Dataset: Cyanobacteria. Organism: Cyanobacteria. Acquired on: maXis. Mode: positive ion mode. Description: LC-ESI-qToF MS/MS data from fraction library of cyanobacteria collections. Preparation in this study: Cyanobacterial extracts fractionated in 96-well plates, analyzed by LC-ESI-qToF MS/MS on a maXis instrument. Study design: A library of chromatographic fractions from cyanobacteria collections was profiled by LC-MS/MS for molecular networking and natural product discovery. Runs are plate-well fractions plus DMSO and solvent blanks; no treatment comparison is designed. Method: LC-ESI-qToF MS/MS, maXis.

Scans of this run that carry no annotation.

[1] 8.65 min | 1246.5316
[625.291,131];
[624.376,49];
[624.289,417];
[623.285,1000];
[623.042,30];
[606.274,49];
[605.278,108]

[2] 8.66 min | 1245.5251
[1241.940,32];
[1186.003,34];
[1121.742,31];
[651.346,31];
[649.265,32];
[643.212,43];
[636.147,33];
[626.294,33];
[625.297,236];
[624.289,450];
[623.430,42];
[623.286,1000];
[622.546,33];
[621.831,36];
[612.605,37];
[606.271,54];
[605.271,131];
[579.613,37];
[561.237,35];
[437.192,39];
[395.371,33];
[337.009,32]

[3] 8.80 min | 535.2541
[533.753,42];
[533.254,1000];
[520.250,52];
[519.232,38];
[509.290,40];
[508.275,99];
[507.273,226];
[506.230,171];
[506.158,34];
[505.258,52];
[492.251,38];
[491.247,31];
[478.243,35];
[475.243,82];
[475.187,36];
[474.241,139];
[463.283,120];
[462.234,44];
[461.271,35];
[461.234,62];
[460.222,49];
[448.221,97];
[447.221,151];
[446.246,65];
[436.255,88];
[435.254,265];
[434.248,104];
[434.207,49];
[433.201,90];
[426.772,31];
[417.156,31];
[406.216,51];
[331.772,33];
[270.315,41];
[263.135,33];
[134.088,33]

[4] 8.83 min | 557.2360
[555.355,1000];
[555.233,921];
[539.232,560];
[538.242,680];
[536.207,640];
[534.135,507];
[531.999,480];
[472.756,654];
[458.162,507];
[456.230,520];
[439.263,507];
[438.783,720];
[437.396,507];
[421.109,627];
[383.202,480];
[354.899,480];
[278.180,587];
[277.181,587];
[239.953,534];
[230.908,520];
[201.147,654]

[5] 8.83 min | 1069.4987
[537.278,122];
[536.273,334];
[535.270,1000];
[534.258,246];
[533.256,545]

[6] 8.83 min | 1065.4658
[537.270,63];
[536.276,460];
[535.270,1000];
[534.258,269];
[533.254,692]

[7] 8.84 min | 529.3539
[526.338,182];
[518.266,178];
[518.221,164];
[517.736,187];
[517.066,206];
[515.239,173];
[509.419,182];
[507.273,224];
[505.265,500];
[504.205,150];
[490.227,187];
[487.733,294];
[486.328,168];
[474.236,1000];
[473.440,168];
[473.271,178];
[470.271,164];
[461.277,664];
[461.240,159];
[459.214,173];
[446.247,378];
[445.238,360];
[433.237,196];
[431.224,173];
[405.219,164];
[383.261,206];
[263.119,210];
[246.175,196];
[235.134,215];
[156.142,276];
[119.087,173]

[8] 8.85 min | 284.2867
[268.917,778];
[268.300,704];
[261.900,685];
[223.243,796];
[219.176,778];
[194.907,778];
[186.921,796];
[169.829,759];
[149.124,685];
[144.155,981];
[141.056,926];
[126.009,981];
[102.093,1000]

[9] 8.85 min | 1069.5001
[537.274,155];
[536.274,403];
[535.270,1000];
[534.258,127];
[533.256,296]

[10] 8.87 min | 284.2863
[282.278,968];
[282.204,613];
[268.301,678];
[268.268,645];
[265.130,920];
[247.242,565];
[245.310,565];
[243.232,855];
[230.126,855];
[222.895,645];
[220.060,1000];
[207.210,758];
[205.129,661];
[200.197,597];
[199.167,742];
[194.865,839];
[185.151,823];
[184.886,629];
[178.190,742];
[123.119,645];
[109.104,597]

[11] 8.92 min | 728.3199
[724.490,104];
[713.354,130];
[712.328,151];
[711.333,549];
[710.333,1000];
[684.348,92];
[652.315,65];
[651.310,70];
[635.330,276];
[634.315,224];
[624.762,65];
[624.323,72];
[623.300,100];
[622.321,82];
[578.308,95];
[537.156,65];
[519.276,95];
[517.278,70];
[505.903,65];
[503.244,62];
[502.233,93];
[501.230,103];
[488.219,89];
[487.216,61];
[465.228,70];
[424.886,91];
[421.234,69];
[404.682,72];
[403.969,73];
[397.253,61];
[317.199,61];
[226.949,141];
[226.082,70];
[224.165,65];
[187.028,59];
[158.967,59]

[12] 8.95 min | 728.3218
[726.332,74];
[712.341,104];
[711.332,435];
[710.336,1000];
[708.310,99];
[655.341,72];
[651.320,114];
[635.316,182];
[634.313,264];
[624.332,119];
[622.312,109];
[592.806,87];
[548.238,74];
[543.305,74];
[536.488,77];
[523.799,70];
[504.842,80];
[503.245,79];
[502.229,90];
[501.229,169];
[483.216,70];
[475.212,84];
[474.267,69];
[465.213,69];
[421.243,134];
[421.006,79];
[414.830,77];
[399.163,92];
[398.957,69];
[362.926,69];
[335.163,72];
[239.901,85];
[226.949,154];
[194.016,85];
[190.794,84];
[158.964,77]
